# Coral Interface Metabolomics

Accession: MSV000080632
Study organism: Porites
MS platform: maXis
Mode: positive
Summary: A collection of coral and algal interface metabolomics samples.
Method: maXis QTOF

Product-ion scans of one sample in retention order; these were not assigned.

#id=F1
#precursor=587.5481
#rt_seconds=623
mass,Int.
80.9488,10.02
162.9996,10.85
189.0294,11.19
191.0077,11.35
216.9233,22.71
225.1137,9.68
234.0101,13.02
257.2443,11.85
313.8863,17.36
327.2245,10.35
358.8564,13.35
404.1581,9.85
541.4487,9.52
587.5491,100.00
//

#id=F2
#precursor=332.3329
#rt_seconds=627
mass,Int.
91.0529,25.22
105.0365,22.83
107.9647,13.26
149.0605,100.00
150.0687,13.48
186.0512,14.78
197.1055,15.65
207.1538,15.43
216.1324,11.74
240.2693,21.08
275.1506,14.34
303.3751,15.43
329.1906,12.18
332.3317,18.70
//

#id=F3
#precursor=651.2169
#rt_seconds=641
mass,Int.
175.0268,16.32
197.0725,15.42
206.8875,21.09
233.0224,15.87
233.0831,14.73
270.1840,16.78
283.2845,14.51
316.1188,14.28
329.1396,16.55
337.1059,100.00
338.1057,15.42
381.1525,15.87
535.0145,15.65
612.9973,14.28
//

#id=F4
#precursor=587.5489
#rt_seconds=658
mass,Int.
158.9725,13.72
200.9500,12.93
216.9265,12.32
226.9489,18.88
232.0319,12.13
269.1305,13.32
327.1386,13.12
337.1129,16.10
357.1492,12.13
377.2711,12.52
379.0183,14.51
383.1237,12.72
459.3153,14.51
587.5482,100.00
//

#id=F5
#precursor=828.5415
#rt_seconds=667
mass,Int.
116.9425,6.72
124.0884,17.92
140.0844,6.72
148.0887,7.94
164.0259,7.03
164.1190,11.91
165.1128,32.18
165.8384,7.33
166.0535,7.84
166.0988,100.00
167.0998,10.08
168.1176,7.23
195.0671,6.41
686.4321,7.03
//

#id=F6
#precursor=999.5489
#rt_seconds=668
mass,Int.
146.9617,6.59
190.0269,6.35
226.9559,9.19
293.1387,6.47
329.1620,7.83
335.3251,6.81
337.1055,100.00
338.1066,35.42
452.0292,6.70
587.5435,6.47
685.4340,10.33
697.1455,7.04
704.7607,6.92
953.1166,7.04
//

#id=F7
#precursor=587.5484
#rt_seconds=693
mass,Int.
90.9817,27.42
137.1358,15.86
161.0282,19.09
173.1281,17.47
176.0778,15.59
183.1048,17.20
225.0360,15.86
252.9201,15.86
256.8234,24.19
280.9576,18.27
315.1939,20.97
459.3213,18.82
519.2609,15.59
587.5503,100.00
//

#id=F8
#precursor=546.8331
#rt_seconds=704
mass,Int.
165.0255,34.62
216.9251,65.92
226.9502,67.04
229.0133,34.06
247.0023,34.62
252.9895,35.72
253.1065,32.96
254.8298,34.06
270.9624,37.35
277.1091,36.25
336.1113,34.06
337.1069,100.00
352.9011,42.85
446.7822,40.11
//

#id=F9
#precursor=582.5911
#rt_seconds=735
mass,Int.
107.9689,13.78
133.0903,16.66
233.0200,23.56
240.2330,14.22
281.2965,22.00
282.2786,100.00
299.3061,55.13
300.8947,14.00
352.8793,15.33
457.6891,13.78
514.3948,14.22
538.5503,15.11
569.3011,14.22
579.4900,15.78
//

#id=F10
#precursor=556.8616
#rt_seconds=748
mass,Int.
82.9480,63.62
87.9846,67.04
90.9773,67.04
147.0172,73.88
159.9683,77.29
206.8968,84.08
216.9248,85.21
226.9529,87.50
226.9758,67.04
235.0513,100.00
299.0677,72.71
353.0025,64.79
366.0925,78.42
539.4065,72.71
//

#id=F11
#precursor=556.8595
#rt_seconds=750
mass,Int.
142.0469,40.36
147.0162,35.08
148.9356,35.08
153.1416,38.60
156.1177,35.67
158.9637,57.32
162.0494,53.81
216.9237,100.00
218.9225,45.61
226.9543,51.46
250.1057,35.08
371.1546,54.98
383.1981,39.77
555.1716,36.25
//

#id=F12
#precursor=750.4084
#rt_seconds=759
mass,Int.
168.0356,11.23
214.1481,9.73
226.9512,21.70
260.9637,10.03
265.1419,11.38
335.0284,10.48
352.9176,10.33
379.2909,10.03
637.9971,9.88
709.3823,100.00
710.3841,41.31
710.4931,10.03
711.3788,77.69
712.3905,20.81
//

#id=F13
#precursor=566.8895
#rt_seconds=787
mass,Int.
90.9808,25.49
144.8704,13.84
158.9649,55.62
226.9543,100.00
227.0267,13.18
227.9597,16.26
228.9687,15.82
237.1038,13.40
238.1364,14.06
276.1410,13.18
280.1257,12.96
301.9473,13.18
326.9192,13.40
433.1741,13.84
//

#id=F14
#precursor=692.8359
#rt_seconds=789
mass,Int.
136.8174,15.59
158.9663,36.94
166.1027,20.39
216.9247,71.68
218.9182,21.11
224.0296,13.90
226.9524,100.00
228.0462,15.83
293.1014,14.62
294.9413,16.78
325.1784,16.06
352.8998,36.94
422.8841,21.83
690.3553,18.95
//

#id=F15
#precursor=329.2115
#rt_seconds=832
mass,Int.
95.0845,9.45
98.9670,12.67
105.0346,64.31
106.0380,14.98
121.0254,11.29
136.9334,12.67
149.0616,100.00
158.0930,9.91
161.8972,11.52
162.9155,8.98
182.1217,13.37
195.9707,9.22
197.9039,16.13
301.9468,10.37
//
